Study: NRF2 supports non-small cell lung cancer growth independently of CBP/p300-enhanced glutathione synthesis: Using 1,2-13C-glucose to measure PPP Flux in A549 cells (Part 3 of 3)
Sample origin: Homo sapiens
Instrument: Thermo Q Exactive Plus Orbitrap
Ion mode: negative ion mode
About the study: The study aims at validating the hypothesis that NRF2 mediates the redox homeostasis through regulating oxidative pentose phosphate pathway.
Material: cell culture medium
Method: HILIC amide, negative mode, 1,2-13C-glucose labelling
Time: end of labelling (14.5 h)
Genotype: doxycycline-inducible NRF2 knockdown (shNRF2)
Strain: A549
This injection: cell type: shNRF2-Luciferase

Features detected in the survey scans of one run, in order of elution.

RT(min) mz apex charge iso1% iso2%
5.62 116.924 1.6e5 - - -
5.62 116.968 1.7e5 - - -
5.62 155.063 1.2e5 - - -
5.62 269.249 1.2e5 - - -
5.62 362.733 1.0e5 - - -
5.64 94.979 1.4e6 - - -
5.64 116.923 1.5e5 - - -
5.64 155.007 1.3e5 - - -
5.65 306.252 1.1e5 - - -
5.65 376.045 1.1e5 - - -
5.66 99.925 2.1e5 - - -
5.66 279.000 1.1e5 - - -
5.67 96.968 1.7e6 - - -
5.67 94.979 1.4e6 - - -
5.67 155.063 1.1e5 - - -
5.67 62.003 2.5e5 - - -
5.68 76.969 1.4e5 - - -
5.69 116.933 5.0e5 - - -
5.70 114.935 1.0e6 - - -
5.70 61.971 2.5e5 - - -
5.70 302.055 1.8e5 - - -
5.71 125.899 2.5e5 - - -
5.72 96.968 1.5e6 - - -
5.72 94.979 1.4e6 - - -
5.72 116.923 1.2e5 - - -
5.72 116.968 1.6e5 - - -
5.72 155.063 1.2e5 - - -
5.73 125.899 2.6e5 - - -
5.73 116.924 1.1e5 - - -
5.74 134.046 8.1e5 - - -
5.74 116.933 4.8e5 - - -
5.76 125.899 2.7e5 - - -
5.76 327.087 1.3e5 - - -
5.76 116.968 1.3e5 - - -
5.76 155.063 1.1e5 - - -
5.77 99.925 2.2e5 - - -
5.77 369.097 1.3e5 - - -
5.77 328.071 1.2e5 - - -
5.77 76.969 1.2e5 - - -
5.78 306.452 1.1e5 - - -
5.79 134.046 7.3e5 - - -
5.79 116.933 5.0e5 - - -
5.80 61.971 2.4e5 - - -
5.80 125.899 2.8e5 - - -
5.81 169.877 1.8e5 - - -
5.82 94.979 1.4e6 - - -
5.82 112.954 1.9e5 - - -
5.82 154.938 1.2e5 - - -
5.84 60.019 2.2e5 - - -
5.85 116.933 4.4e5 - - -
5.85 173.104 3.4e5 - - -
5.85 425.124 2.9e5 - - -
5.86 134.046 7.5e5 - - -
5.86 354.086 1.1e5 - - -
5.87 155.063 1.1e5 - - -
5.87 398.124 4.0e5 - - -
5.88 94.979 1.5e6 - - -
5.88 114.935 9.4e5 - - -
5.88 123.901 9.0e5 - - -
5.88 125.899 3.1e5 - - -
5.88 147.029 1.7e5 - - -
5.88 469.161 1.3e5 - - -
5.88 76.969 1.1e5 - - -
5.90 137.026 1.0e5 - - -
5.91 186.077 1.9e5 - - -
5.91 224.989 5.1e5 - - -
5.92 65.013 8.8e5 - - -
5.93 125.899 2.4e5 - - -
5.93 267.054 1.4e5 - - -
5.94 94.979 1.3e6 - - -
5.95 62.003 1.5e5 - - -
5.95 155.063 1.1e5 - - -
5.95 327.003 1.6e5 - - -
5.97 96.968 1.4e6 - - -
5.97 116.933 4.5e5 - - -
5.97 60.019 2.7e5 - - -
5.98 96.968 1.4e6 - - -
5.98 134.046 8.0e5 - - -
5.99 169.877 1.6e5 - - -
6.00 125.899 3.0e5 - - -
6.00 114.935 9.8e5 - - -
6.01 134.046 7.4e5 - - -
6.01 116.933 4.6e5 - - -
6.01 154.993 1.6e5 - - -
6.02 76.969 1.4e5 - - -
6.02 116.923 1.1e5 - - -
6.02 217.011 1.5e5 - - -
6.03 116.933 4.6e5 - - -
6.03 125.899 2.3e5 - - -
6.03 511.425 1.2e5 - - -
6.04 134.046 7.6e5 - - -
6.04 116.968 1.4e5 - - -
6.04 155.063 1.2e5 - - -
6.04 282.796 1.9e5 - - -
6.05 94.979 1.5e6 - - -
6.05 125.899 2.3e5 - - -
6.05 99.924 2.0e5 - - -
6.06 76.969 1.3e5 - - -
6.06 116.886 1.5e5 - - -
6.07 116.933 4.9e5 - - -
6.07 378.066 1.1e5 - - -
6.07 125.899 2.4e5 - - -
6.08 99.924 2.1e5 - - -
6.08 112.954 1.9e5 - - -
6.08 384.389 1.7e5 - - -
6.08 169.877 1.6e5 - - -
6.09 125.899 1.8e5 - - -
6.10 118.926 5.5e5 - - -
6.10 116.933 5.3e5 - - -
6.10 155.063 1.2e5 - - -
6.10 94.979 1.4e6 - - -
6.10 134.046 7.0e5 - - -
6.10 377.397 4.2e5 3 41 -
6.10 137.026 1.1e5 - - -
6.11 96.968 1.5e6 - - -
6.11 134.046 7.9e5 - - -
6.11 123.901 6.2e5 - - -
6.11 116.933 4.5e5 - - -
6.11 383.317 2.5e5 - - -
6.12 125.899 2.3e5 - - -
6.12 116.968 1.7e5 - - -
6.12 60.031 1.6e5 - - -
6.12 116.924 1.4e5 - - -
6.13 94.979 1.4e6 - - -
6.13 114.933 1.1e6 - - -
6.13 164.011 4.2e5 - - -
6.13 142.016 2.0e5 - - -
6.15 114.934 9.8e5 - - -
6.15 134.046 9.2e5 - - -
6.15 217.011 1.7e5 - - -
6.15 154.938 1.2e5 - - -
6.15 61.971 2.2e5 - - -
6.15 288.040 1.7e5 - - -
6.16 125.899 1.9e5 - - -
6.16 383.066 2.6e5 - - -
6.16 120.021 1.6e5 - - -
6.16 76.969 1.5e5 - - -
6.17 94.979 1.4e6 - - -
6.17 243.033 3.2e5 - - -
6.17 96.976 1.2e5 - - -
6.18 155.063 1.2e5 - - -
6.18 388.562 1.2e5 - - -
6.18 123.901 6.3e5 - - -
6.18 125.899 2.2e5 - - -
6.18 243.368 1.7e5 - - -
6.19 114.935 9.3e5 - - -
6.19 134.046 8.1e5 - - -
6.19 76.969 1.7e5 - - -
6.19 325.184 1.2e5 - - -
6.21 95.951 2.1e5 - - -
6.21 217.011 1.9e5 - - -
6.22 94.979 1.5e6 1 5 -
6.22 96.968 1.4e6 - - -
6.22 365.054 4.3e5 - - -
6.23 154.994 1.7e5 - - -
6.23 116.923 1.7e5 - - -
6.23 116.886 1.7e5 - - -
6.23 388.812 1.1e5 - - -
6.25 311.169 1.8e5 - - -
6.25 384.724 1.4e5 - - -
6.25 116.968 1.6e5 - - -
6.25 383.568 1.4e5 - - -
6.25 172.949 1.1e5 - - -
6.25 155.063 1.1e5 - - -
6.26 94.979 1.5e6 - - -
6.26 134.046 8.6e5 - - -
6.26 125.899 2.2e5 - - -
6.26 329.030 2.0e5 - - -
6.26 511.091 1.5e5 - - -
6.26 114.935 9.5e5 - - -
6.27 172.965 1.1e5 - - -
6.27 60.019 2.4e5 - - -
6.27 116.923 1.5e5 - - -
6.28 114.933 1.0e6 - - -
6.28 288.291 1.5e5 - - -
6.29 94.979 1.5e6 - - -
6.30 123.901 5.5e5 - - -
6.30 116.968 1.6e5 - - -
6.30 155.063 1.2e5 - - -
6.30 134.046 8.9e5 - - -
6.31 328.046 1.1e5 - - -
6.31 96.968 1.4e6 - - -
6.31 377.062 5.9e5 - - -
6.31 116.933 4.7e5 - - -
6.31 125.899 2.4e5 - - -
6.32 76.969 1.4e5 - - -
6.34 123.901 5.2e5 - - -
6.34 116.933 4.5e5 - - -
6.34 137.026 1.1e5 - - -
6.35 125.899 1.9e5 - - -
6.35 94.979 1.4e6 - - -
6.35 76.969 1.3e5 - - -
6.36 114.935 9.0e5 - - -
6.36 365.556 2.9e5 - - -
6.37 96.968 1.5e6 - - -
6.37 134.046 9.3e5 - - -
6.37 125.899 1.9e5 - - -
6.38 60.019 2.2e5 - - -
6.38 288.040 1.2e5 - - -
6.39 116.968 1.7e5 - - -
6.39 155.063 1.2e5 - - -
6.39 200.023 1.2e5 - - -
6.41 125.899 2.1e5 - - -
6.41 377.731 1.6e5 - - -
6.42 76.969 1.6e5 - - -
6.42 114.933 1.0e6 - - -
6.42 134.046 9.3e5 - - -
6.43 94.979 1.4e6 - - -
6.45 114.934 1.0e6 - - -
6.45 125.899 1.8e5 - - -
6.45 116.923 1.6e5 - - -
6.46 116.933 4.5e5 - - -
6.46 116.968 1.8e5 - - -
6.46 60.019 2.1e5 - - -
6.46 60.031 1.6e5 - - -
6.46 155.063 1.3e5 - - -
6.47 410.083 1.1e5 - - -
6.47 99.924 1.9e5 - - -
6.47 76.969 1.4e5 - - -
6.48 125.899 2.2e5 - - -
6.48 116.924 1.8e5 - - -
6.49 76.969 1.7e5 - - -
6.50 96.968 1.4e6 - - -
6.50 123.901 5.3e5 - - -
6.51 94.979 1.5e6 - - -
6.51 116.933 4.2e5 - - -
6.51 154.938 1.4e5 - - -
6.51 172.883 1.1e5 - - -
6.51 134.046 9.2e5 - - -
6.51 282.545 1.9e5 - - -
6.51 125.899 1.8e5 - - -
6.52 116.923 1.5e5 - - -
6.53 99.925 2.3e5 - - -
6.53 383.568 1.4e5 - - -
6.53 116.923 1.3e5 - - -
6.54 116.968 1.7e5 - - -
6.54 155.063 1.2e5 - - -
6.54 76.969 1.7e5 - - -
6.55 134.046 8.4e5 - - -
6.55 125.899 2.0e5 - - -
6.56 60.019 2.0e5 - - -
6.58 288.040 1.5e5 - - -
6.58 114.933 1.1e6 - - -
6.58 116.933 4.4e5 - - -
6.58 254.960 1.3e5 - - -
6.58 252.924 1.1e5 - - -
6.59 134.046 1.0e6 - - -
6.59 116.923 1.5e5 - - -
6.59 123.901 5.9e5 - - -
6.60 116.968 1.7e5 - - -
6.60 96.968 1.4e6 - - -
6.60 125.899 1.8e5 - - -
6.60 217.011 1.6e5 - - -
6.61 116.886 1.8e5 - - -
6.62 125.899 2.0e5 - - -
6.62 116.923 1.7e5 - - -
6.62 172.949 1.2e5 - - -
6.63 134.046 9.7e5 - - -
6.64 116.968 1.7e5 - - -
6.64 60.031 1.4e5 - - -
6.64 155.063 1.2e5 - - -
6.64 137.026 1.1e5 - - -
6.65 60.019 2.5e5 - - -
6.67 60.001 1.6e5 - - -
6.67 172.949 1.2e5 - - -
6.67 60.014 1.1e5 - - -
6.67 76.969 1.7e5 - - -
6.67 94.979 1.5e6 1 3 3
6.67 134.046 1.2e6 - - -
6.67 114.934 1.1e6 - - -
6.68 60.019 2.4e5 - - -
6.68 384.390 1.7e5 - - -
6.69 99.924 2.2e5 - - -
6.69 96.968 1.2e6 - - -
6.69 125.899 1.6e5 - - -
6.70 99.924 2.1e5 - - -
6.70 76.969 1.4e5 - - -
6.70 154.940 1.2e5 - - -
6.72 94.979 1.4e6 - - -
6.72 125.899 1.8e5 - - -
6.72 154.996 1.0e5 - - -
6.72 116.968 1.7e5 - - -
6.72 155.062 1.2e5 - - -
6.72 114.934 1.0e6 - - -
6.72 62.003 2.2e5 - - -
6.72 173.030 1.1e5 - - -
6.73 134.046 1.2e6 - - -
6.73 383.066 1.7e5 - - -
6.73 137.026 1.2e5 - - -
6.74 142.019 3.3e5 - - -
6.75 125.899 1.7e5 - - -
6.75 61.019 1.4e5 - - -
6.75 282.796 1.4e5 - - -
6.76 94.979 1.5e6 - - -
6.76 60.019 2.3e5 - - -
6.77 96.968 1.1e6 - - -
6.78 134.046 1.1e6 - - -
6.78 125.899 1.6e5 - - -
6.79 76.969 1.9e5 - - -
6.79 116.968 1.7e5 - - -
6.80 172.949 1.2e5 - - -
6.80 134.046 1.2e6 - - -
6.80 94.979 1.6e6 1 4 -
6.80 114.934 1.1e6 - - -
6.80 96.968 1.1e6 - - -
6.81 154.940 1.1e5 - - -
6.82 155.063 1.3e5 - - -
6.82 60.019 1.9e5 - - -
6.83 116.933 3.8e5 - - -
6.83 116.923 1.7e5 - - -
6.84 118.932 2.2e5 - - -
6.84 61.971 2.3e5 - - -
6.84 125.899 1.7e5 - - -
6.84 76.969 1.6e5 - - -
6.84 154.938 1.4e5 - - -
6.84 137.026 1.1e5 - - -
6.85 116.930 3.7e5 - - -
6.85 172.964 1.1e5 - - -
6.87 155.063 1.3e5 - - -
6.87 125.899 1.8e5 - - -
6.88 96.968 9.5e5 - - -
6.88 116.968 1.7e5 - - -
6.88 282.545 1.4e5 - - -
6.89 114.933 1.1e6 - - -
6.89 125.899 1.9e5 - - -
6.89 94.979 1.5e6 - - -
6.89 116.887 1.8e5 - - -
6.89 116.923 1.5e5 - - -
6.89 172.949 1.2e5 - - -
6.90 99.924 2.1e5 - - -
6.90 137.026 1.2e5 - - -
6.90 76.969 1.4e5 - - -
6.92 96.968 9.4e5 - - -
6.92 60.001 1.3e5 - - -
6.93 62.003 2.1e5 - - -
6.93 116.968 1.7e5 - - -
6.93 76.969 1.7e5 - - -
6.93 125.899 1.5e5 - - -
6.93 155.063 1.3e5 - - -
6.94 60.031 1.5e5 - - -
6.94 173.031 1.1e5 - - -
6.95 116.933 4.2e5 - - -
6.95 134.046 1.3e6 - - -
6.97 172.949 1.2e5 - - -
6.97 116.923 1.5e5 - - -
6.99 384.390 1.2e5 - - -
6.99 134.046 1.3e6 - - -
6.99 136.990 6.5e5 - - -
6.99 116.968 1.8e5 - - -
6.99 172.965 1.3e5 - - -
6.99 173.031 1.2e5 - - -
7.00 76.969 1.8e5 - - -
7.00 282.796 1.3e5 - - -
7.00 125.899 1.7e5 - - -
7.01 116.886 1.7e5 - - -
7.02 383.317 1.8e5 - - -
7.02 116.969 1.4e5 - - -
7.03 134.046 1.3e6 - - -
7.03 116.923 1.6e5 - - -
7.03 155.063 1.4e5 - - -
7.03 173.031 1.1e5 - - -
7.03 116.968 1.8e5 - - -
7.05 99.924 2.3e5 - - -
7.05 94.979 1.6e6 - - -
7.05 134.046 1.4e6 - - -
7.06 172.950 1.3e5 - - -
7.06 172.883 1.2e5 - - -
7.07 61.019 1.8e5 - - -
7.07 125.899 1.8e5 - - -
7.09 137.027 1.1e5 - - -
7.09 94.979 1.7e6 1 4 -
7.09 76.969 1.6e5 - - -
7.10 114.933 1.1e6 - - -
7.10 96.968 8.9e5 - - -
7.10 118.926 7.2e5 - - -
7.10 116.888 1.5e5 - - -
7.10 154.940 1.2e5 - - -
7.10 172.950 1.1e5 - - -
7.11 94.979 1.7e6 - - -
7.11 116.968 1.8e5 - - -
7.11 155.063 1.4e5 - - -
7.11 173.031 1.1e5 - - -
7.13 76.969 2.0e5 - - -
7.13 172.950 1.3e5 - - -
7.13 116.923 1.7e5 - - -
7.15 99.925 2.1e5 - - -
7.15 125.899 1.8e5 - - -
7.15 383.066 1.3e5 - - -
7.16 116.968 1.8e5 - - -
7.16 173.030 1.1e5 - - -
7.17 96.968 8.3e5 - - -
7.18 94.979 1.6e6 1 4 -
7.18 154.938 1.5e5 - - -
7.18 137.026 1.2e5 - - -
7.18 125.899 1.9e5 - - -
7.18 116.923 1.6e5 - - -
7.19 68.013 1.1e5 - - -
7.20 172.965 1.5e5 - - -
7.20 76.969 1.8e5 - - -
7.21 511.091 1.1e5 - - -
